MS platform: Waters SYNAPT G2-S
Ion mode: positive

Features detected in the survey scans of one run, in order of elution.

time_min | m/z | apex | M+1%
0.43 | 286.9222 | 3.1e2 | -
0.43 | 365.8235 | 1.6e2 | -
0.57 | 141.9591 | 1.5e3 | -
0.63 | 130.0865 | 7.4e3 | -
0.71 | 164.9303 | 6.3e3 | -
0.71 | 143.0317 | 5.2e3 | -
0.71 | 189.1595 | 2.8e3 | -
0.77 | 110.0715 | 8.2e3 | -
0.77 | 156.0767 | 5.7e3 | -
0.77 | 126.0220 | 4.2e3 | -
0.77 | 162.0763 | 2.7e3 | -
0.77 | 205.0680 | 2.0e3 | -
0.77 | 259.1280 | 1.6e3 | -
0.86 | 402.0191 | 6.5e3 | -
0.86 | 158.0420 | 4.4e3 | -
0.86 | 309.1650 | 1.6e3 | -
0.86 | 128.0705 | 1.3e3 | -
0.92 | 321.0578 | 2.8e3 | -
0.92 | 407.1102 | 2.3e3 | -
0.92 | 283.0180 | 2.1e3 | -
1.00 | 239.1132 | 6.6e3 | -
1.00 | 350.2267 | 4.9e3 | -
1.00 | 229.1543 | 3.5e3 | -
1.00 | 489.1118 | 2.4e3 | -
1.00 | 357.2472 | 2.3e3 | -
1.00 | 233.1489 | 1.8e3 | -
1.00 | 129.1024 | 1.7e3 | -
1.00 | 189.1342 | 1.2e3 | -
1.00 | 175.1197 | 1.1e3 | -
1.06 | 127.0328 | 7.7e3 | -
1.06 | 495.1211 | 7.4e3 | -
1.06 | 479.1490 | 5.8e3 | -
1.06 | 457.1664 | 4.7e3 | -
1.06 | 262.1276 | 3.8e3 | -
1.06 | 294.5975 | 3.3e3 | -
1.06 | 148.0604 | 2.3e3 | -
1.06 | 385.1268 | 1.7e3 | -
1.06 | 103.9559 | 1.7e3 | -
1.06 | 249.1345 | 1.7e3 | -
1.06 | 357.1221 | 1.6e3 | -
1.06 | 185.0976 | 1.5e3 | -
1.06 | 116.0710 | 1.4e3 | -
1.06 | 147.1129 | 1.1e3 | -
1.12 | 402.1243 | 5.7e3 | -
1.12 | 217.0678 | 5.2e3 | -
1.12 | 347.0238 | 4.9e3 | -
1.12 | 186.0873 | 3.5e3 | -
1.12 | 133.0322 | 2.8e3 | -
1.12 | 230.1855 | 2.6e3 | -
1.12 | 277.1023 | 2.5e3 | -
1.12 | 157.0972 | 2.4e3 | -
1.12 | 211.0688 | 2.2e3 | -
1.12 | 308.0894 | 2.0e3 | -
1.12 | 200.1212 | 1.9e3 | -
1.12 | 304.1608 | 1.6e3 | -
1.12 | 282.0669 | 1.6e3 | -
1.12 | 369.0047 | 1.3e3 | -
1.12 | 194.0221 | 8.8e2 | -
1.12 | 283.1221 | 7.7e2 | -
1.20 | 204.1227 | 7.1e3 | -
1.20 | 169.0359 | 2.8e3 | -
1.20 | 234.9970 | 2.5e3 | -
1.20 | 717.1101 | 2.4e3 | -
1.20 | 401.9876 | 2.2e3 | -
1.20 | 146.0604 | 2.2e3 | -
1.20 | 739.0929 | 1.8e3 | -
1.20 | 408.0294 | 1.6e3 | -
1.20 | 510.1205 | 1.5e3 | -
1.20 | 135.0304 | 1.3e3 | -
1.20 | 584.0709 | 1.3e3 | -
1.20 | 174.0384 | 9.9e2 | -
1.20 | 459.1859 | 8.0e2 | -
1.20 | 120.9664 | 7.4e2 | -
1.20 | 241.0795 | 6.8e2 | -
1.26 | 360.1843 | 5.9e3 | -
1.26 | 557.1427 | 5.0e3 | -
1.26 | 364.0638 | 3.5e3 | -
1.26 | 180.0995 | 2.9e3 | -
1.26 | 642.0786 | 2.8e3 | -
1.26 | 198.9681 | 2.3e3 | -
1.26 | 524.0545 | 1.9e3 | -
1.26 | 357.2127 | 1.6e3 | -
1.26 | 196.0733 | 1.6e3 | -
1.26 | 120.0196 | 1.5e3 | -
1.26 | 311.1312 | 1.3e3 | -
1.26 | 191.9724 | 1.3e3 | -
1.26 | 192.0657 | 1.2e3 | -
1.26 | 150.0569 | 8.7e2 | -
1.26 | 264.1214 | 7.2e2 | -
1.26 | 444.0990 | 6.1e2 | -
1.26 | 626.0140 | 5.6e2 | -
1.34 | 123.0440 | 7.7e3 | 13
1.34 | 393.0936 | 5.6e3 | 14
1.34 | 560.0764 | 5.4e3 | 17
1.34 | 126.0915 | 3.9e3 | -
1.34 | 582.0571 | 3.8e3 | -
1.34 | 371.0343 | 3.0e3 | -
1.34 | 150.0774 | 3.0e3 | -
1.34 | 181.0093 | 2.2e3 | -
1.34 | 268.0847 | 1.6e3 | -
1.34 | 165.1021 | 1.6e3 | -
1.34 | 579.1163 | 1.4e3 | -
1.34 | 604.0366 | 1.4e3 | -
1.34 | 620.0969 | 1.3e3 | -
1.34 | 174.9925 | 1.1e3 | -
1.34 | 602.0850 | 1.1e3 | -
1.34 | 107.0495 | 1.1e3 | -
1.34 | 409.0647 | 1.0e3 | -
1.34 | 178.0721 | 9.6e2 | -
1.34 | 218.0485 | 9.5e2 | -
1.34 | 160.0310 | 8.3e2 | -
1.34 | 670.2532 | 7.6e2 | -
1.34 | 264.1233 | 7.1e2 | -
1.34 | 193.9295 | 7.1e2 | -
1.40 | 165.0546 | 7.7e3 | 12
1.40 | 179.0675 | 7.5e3 | -
1.40 | 147.0442 | 7.4e3 | 12
1.40 | 182.0812 | 3.4e3 | -
1.40 | 118.0653 | 3.1e3 | -
1.40 | 175.0070 | 3.1e3 | -
1.40 | 350.1196 | 2.9e3 | 31
1.40 | 149.0597 | 2.5e3 | -
1.40 | 294.1018 | 2.2e3 | -
1.40 | 131.0494 | 2.2e3 | -
1.40 | 121.0654 | 1.5e3 | -
1.40 | 226.0238 | 1.5e3 | -
1.40 | 204.0323 | 1.2e3 | -
1.40 | 201.0484 | 1.2e3 | -
1.40 | 481.9546 | 1.2e3 | -
1.40 | 220.9984 | 1.1e3 | -
1.40 | 470.0435 | 9.5e2 | -
1.40 | 427.9896 | 8.9e2 | -
1.40 | 191.0026 | 8.8e2 | -
1.40 | 596.1705 | 7.7e2 | -
1.40 | 480.9468 | 6.2e2 | -
1.40 | 661.9959 | 6.2e2 | -
1.48 | 333.1393 | 8.0e3 | 16
1.48 | 310.1274 | 6.9e3 | -
1.48 | 428.0348 | 4.3e3 | 17
1.48 | 406.1437 | 2.9e3 | -
1.48 | 450.0168 | 2.5e3 | -
1.48 | 744.0794 | 2.2e3 | -
1.48 | 204.0628 | 1.7e3 | -
1.48 | 468.0624 | 1.2e3 | -
1.48 | 361.2069 | 7.3e2 | -
1.54 | 334.0969 | 5.8e3 | -
1.54 | 379.1196 | 4.6e3 | 16
1.54 | 630.0667 | 4.0e3 | 28
1.54 | 226.0446 | 3.4e3 | -
1.54 | 353.1107 | 3.4e3 | -
1.54 | 668.0218 | 2.8e3 | -
1.54 | 273.1076 | 2.4e3 | -
1.54 | 369.2117 | 2.0e3 | -
1.54 | 292.1166 | 1.9e3 | -
1.54 | 335.1268 | 1.8e3 | -
1.54 | 594.0904 | 1.4e3 | -
1.54 | 277.0479 | 1.3e3 | -
1.54 | 646.0287 | 1.3e3 | -
1.54 | 183.0740 | 1.3e3 | -
1.54 | 287.1342 | 1.2e3 | -
1.54 | 227.1028 | 9.0e2 | -
1.54 | 605.0050 | 9.0e2 | -
1.60 | 652.0496 | 7.5e3 | 22
1.60 | 446.0821 | 7.2e3 | 16
1.60 | 578.1167 | 4.6e3 | -
1.60 | 611.0231 | 4.6e3 | 20
1.60 | 176.0659 | 4.3e3 | -
1.60 | 542.0642 | 3.8e3 | -
1.60 | 295.0588 | 3.5e3 | -
1.60 | 113.0348 | 3.5e3 | -
1.60 | 564.0473 | 3.0e3 | -
1.60 | 212.0528 | 2.8e3 | -
1.60 | 442.9629 | 2.7e3 | -
1.60 | 674.0299 | 2.7e3 | -
1.60 | 333.0851 | 2.6e3 | -
1.60 | 427.0937 | 2.5e3 | -
1.60 | 301.1428 | 2.2e3 | -
1.60 | 633.0069 | 1.7e3 | -
1.60 | 626.9956 | 1.6e3 | -
1.60 | 238.9744 | 1.6e3 | -
1.60 | 259.0379 | 1.5e3 | -
1.60 | 395.0941 | 1.4e3 | -
1.60 | 660.9984 | 1.4e3 | -
1.60 | 680.2023 | 1.3e3 | -
1.60 | 600.0989 | 1.3e3 | -
1.60 | 536.1016 | 1.2e3 | -
1.60 | 267.0947 | 1.1e3 | -
1.60 | 589.0418 | 1.1e3 | -
1.60 | 142.9483 | 1.1e3 | -
1.60 | 761.2282 | 9.8e2 | -
1.60 | 204.0862 | 9.7e2 | -
1.69 | 106.0291 | 5.2e3 | -
1.69 | 289.0397 | 4.7e3 | -
1.69 | 401.0488 | 3.4e3 | -
1.69 | 329.0275 | 2.3e3 | -
1.69 | 135.0167 | 2.1e3 | -
1.69 | 462.0532 | 2.1e3 | -
1.69 | 646.0378 | 1.8e3 | -
1.69 | 155.0315 | 1.3e3 | -
1.69 | 298.0531 | 1.3e3 | -
1.69 | 636.2653 | 1.2e3 | -
1.69 | 317.1138 | 1.2e3 | -
1.69 | 336.1067 | 1.0e3 | -
1.69 | 448.9724 | 9.8e2 | -
1.69 | 405.0078 | 9.0e2 | -
1.69 | 269.0742 | 7.2e2 | -
1.75 | 204.1340 | 6.8e3 | -
1.75 | 695.0712 | 6.4e3 | -
1.75 | 675.0778 | 4.0e3 | -
1.75 | 189.0752 | 3.6e3 | -
1.75 | 326.1223 | 3.2e3 | -
1.75 | 701.0831 | 3.1e3 | -
1.75 | 676.0699 | 2.8e3 | 69
1.75 | 353.1332 | 2.2e3 | -
1.75 | 696.0467 | 1.6e3 | -
1.75 | 699.0535 | 1.2e3 | -
1.75 | 308.1127 | 1.1e3 | -
1.75 | 358.1346 | 1.0e3 | -
1.75 | 705.0209 | 9.7e2 | -
1.75 | 216.0528 | 8.4e2 | -
1.75 | 633.1223 | 7.8e2 | -
1.83 | 262.0896 | 5.4e3 | -
1.83 | 230.1858 | 3.9e3 | -
1.83 | 278.0647 | 3.2e3 | -
1.83 | 670.0738 | 3.1e3 | -
1.83 | 215.1388 | 2.5e3 | -
1.83 | 711.0410 | 2.4e3 | -
1.83 | 218.0649 | 2.1e3 | -
1.83 | 378.0086 | 1.9e3 | -
1.83 | 253.1173 | 1.6e3 | -
1.83 | 522.0666 | 1.5e3 | -
1.83 | 693.0575 | 1.3e3 | -
1.83 | 698.0526 | 1.3e3 | -
1.83 | 659.0815 | 9.8e2 | -
1.83 | 755.0879 | 9.4e2 | -
1.83 | 482.0961 | 8.0e2 | -
1.83 | 685.0669 | 7.5e2 | -
1.89 | 689.0553 | 7.9e3 | 34
1.89 | 227.1390 | 3.3e3 | -
1.89 | 426.2442 | 1.8e3 | -
1.89 | 675.0971 | 1.2e3 | -
1.89 | 339.0543 | 1.1e3 | -
1.89 | 614.3665 | 9.8e2 | -
1.89 | 165.0652 | 7.3e2 | -
1.97 | 669.0748 | 8.1e3 | 43
1.97 | 276.5655 | 7.8e3 | 20
1.97 | 209.0046 | 6.2e3 | -
1.97 | 199.0712 | 4.9e3 | -
1.97 | 224.0531 | 4.7e3 | -
1.97 | 245.0585 | 4.2e3 | -
1.97 | 322.1064 | 2.8e3 | -
1.97 | 550.1243 | 2.8e3 | 25
1.97 | 655.1068 | 2.5e3 | -
1.97 | 213.1234 | 2.2e3 | -
1.97 | 664.0719 | 2.2e3 | -
1.97 | 500.2480 | 2.2e3 | -
1.97 | 274.1025 | 2.0e3 | -
1.97 | 170.0271 | 1.8e3 | -
1.97 | 298.0495 | 1.8e3 | -
1.97 | 211.0708 | 1.8e3 | -
1.97 | 145.0611 | 1.8e3 | -
1.97 | 297.5444 | 1.6e3 | -
1.97 | 665.0770 | 1.5e3 | -
1.97 | 219.5585 | 1.5e3 | -
1.97 | 697.0591 | 1.5e3 | -
1.97 | 614.4599 | 1.4e3 | -
1.97 | 131.0451 | 1.4e3 | -
1.97 | 237.0157 | 1.2e3 | -
1.97 | 617.1256 | 1.2e3 | -
1.97 | 660.0880 | 1.2e3 | -
1.97 | 452.1853 | 1.2e3 | -
1.97 | 677.0578 | 1.1e3 | -
1.97 | 278.5716 | 1.1e3 | -
1.97 | 613.9536 | 1.0e3 | -
1.97 | 362.0451 | 9.9e2 | -
1.97 | 215.0482 | 9.4e2 | -
1.97 | 346.0446 | 9.2e2 | -
1.97 | 288.5389 | 8.6e2 | -
1.97 | 590.1183 | 8.5e2 | -
1.97 | 227.0475 | 8.2e2 | -
1.97 | 328.0534 | 6.9e2 | -
1.97 | 129.1030 | 6.5e2 | -
1.97 | 244.0756 | 6.2e2 | -
2.03 | 381.0872 | 7.8e3 | -
2.03 | 238.0502 | 7.5e3 | -
2.03 | 318.0725 | 7.4e3 | 29
2.03 | 211.0201 | 7.1e3 | -
2.03 | 466.1041 | 6.5e3 | -
2.03 | 261.0534 | 6.1e3 | 26
2.03 | 308.5831 | 5.9e3 | -
2.03 | 421.0827 | 5.7e3 | -
2.03 | 467.0886 | 5.0e3 | -
2.03 | 350.1795 | 4.9e3 | -
2.03 | 278.1310 | 4.6e3 | -
2.03 | 334.0415 | 4.6e3 | 27
2.03 | 233.0583 | 3.9e3 | -
2.03 | 288.0643 | 3.8e3 | -
2.03 | 298.0768 | 3.6e3 | -
2.03 | 261.5346 | 3.5e3 | 30
2.03 | 265.0302 | 3.5e3 | -
2.03 | 267.5549 | 3.5e3 | -
2.03 | 344.0874 | 3.3e3 | -
2.03 | 241.1541 | 3.0e3 | -
2.03 | 268.0512 | 2.9e3 | -
2.03 | 270.5655 | 2.9e3 | -
2.03 | 674.0693 | 2.8e3 | -
2.03 | 162.0220 | 2.8e3 | -
2.03 | 142.0502 | 2.7e3 | -
2.03 | 140.0167 | 2.6e3 | -
2.03 | 335.0424 | 2.5e3 | -
2.03 | 605.0519 | 2.4e3 | -
2.03 | 335.0658 | 2.2e3 | -
2.03 | 215.5403 | 2.2e3 | -
2.03 | 185.0382 | 2.1e3 | -
2.03 | 340.0598 | 2.0e3 | -
2.03 | 237.1345 | 2.0e3 | -
2.03 | 142.0324 | 1.9e3 | -
2.03 | 658.5840 | 1.9e3 | 130
2.03 | 475.0939 | 1.8e3 | -
2.03 | 176.0373 | 1.8e3 | -
2.03 | 670.1770 | 1.8e3 | -
2.03 | 330.0729 | 1.8e3 | -
2.03 | 197.1282 | 1.8e3 | -
2.03 | 193.0635 | 1.7e3 | -
2.03 | 338.0444 | 1.7e3 | -
2.03 | 102.0550 | 1.6e3 | -
2.03 | 238.0931 | 1.6e3 | -
2.03 | 704.0252 | 1.6e3 | -
2.03 | 181.0609 | 1.6e3 | -
2.03 | 345.0285 | 1.6e3 | -
2.03 | 260.5611 | 1.5e3 | -
2.03 | 669.5767 | 1.4e3 | -
2.03 | 317.0496 | 1.4e3 | -
2.03 | 317.5426 | 1.3e3 | -
2.03 | 337.0631 | 1.3e3 | -
2.03 | 246.5640 | 1.1e3 | -
2.03 | 191.0479 | 1.1e3 | -
2.03 | 323.0355 | 1.1e3 | -
2.03 | 680.5689 | 1.0e3 | 112
2.03 | 302.5262 | 9.4e2 | -
2.03 | 266.5603 | 9.2e2 | -
2.03 | 710.0276 | 9.1e2 | -
2.03 | 613.2218 | 8.6e2 | -
2.03 | 613.4633 | 6.5e2 | -
2.09 | 173.1283 | 5.6e3 | 12
2.09 | 402.1251 | 5.5e3 | 22
2.09 | 104.1074 | 2.9e3 | -
2.09 | 294.5395 | 1.7e3 | -
2.09 | 676.0929 | 1.6e3 | -
2.09 | 332.1100 | 1.6e3 | -
2.09 | 361.0008 | 1.4e3 | -
2.09 | 692.1587 | 1.3e3 | -
2.09 | 614.2975 | 1.2e3 | -
2.09 | 672.0738 | 1.2e3 | 131
2.09 | 336.0398 | 1.2e3 | -
2.09 | 362.0060 | 1.1e3 | -
2.09 | 353.0146 | 1.1e3 | -
2.09 | 138.0543 | 9.8e2 | -
2.09 | 260.0744 | 9.6e2 | -
2.09 | 383.0851 | 8.2e2 | -
2.09 | 337.0416 | 8.0e2 | -
2.09 | 322.0498 | 7.5e2 | -
2.09 | 504.5022 | 7.5e2 | -
2.09 | 308.2141 | 7.4e2 | -
2.09 | 127.1228 | 6.0e2 | -
2.17 | 230.1380 | 5.8e3 | -
2.23 | 258.1330 | 8.0e3 | 16
2.23 | 118.0865 | 5.9e3 | -
2.23 | 280.0921 | 5.5e3 | -
2.23 | 159.1128 | 4.9e3 | -
2.23 | 357.0738 | 2.7e3 | -
2.23 | 477.0698 | 2.6e3 | -
2.23 | 122.0238 | 2.1e3 | -
2.23 | 132.1020 | 2.1e3 | -
2.23 | 842.2525 | 1.7e3 | 66
2.23 | 205.0633 | 9.9e2 | -
2.23 | 839.2373 | 9.4e2 | -
2.23 | 113.1078 | 9.1e2 | -
2.23 | 444.0293 | 8.5e2 | -
2.23 | 143.0319 | 8.5e2 | -
2.23 | 778.2089 | 8.1e2 | -
2.23 | 257.1460 | 8.1e2 | -
2.23 | 382.0813 | 6.2e2 | -
2.23 | 221.0181 | 3.9e2 | -
2.31 | 455.0880 | 5.7e3 | 24
2.31 | 296.0630 | 1.9e3 | -
2.31 | 574.0916 | 8.0e2 | -
2.31 | 193.9299 | 8.0e2 | -
2.31 | 169.9856 | 8.0e2 | -
2.31 | 337.5740 | 7.7e2 | -
2.31 | 149.0230 | 7.5e2 | -
2.31 | 164.9296 | 7.4e2 | -
2.31 | 508.0039 | 7.1e2 | -
2.31 | 126.0225 | 5.1e2 | -
2.31 | 499.0514 | 4.8e2 | -
2.31 | 833.2484 | 4.5e2 | -
2.37 | 175.0478 | 6.7e3 | -
2.37 | 390.0934 | 4.9e3 | 29
2.37 | 232.1541 | 4.6e3 | 16
2.37 | 154.0500 | 2.8e3 | -
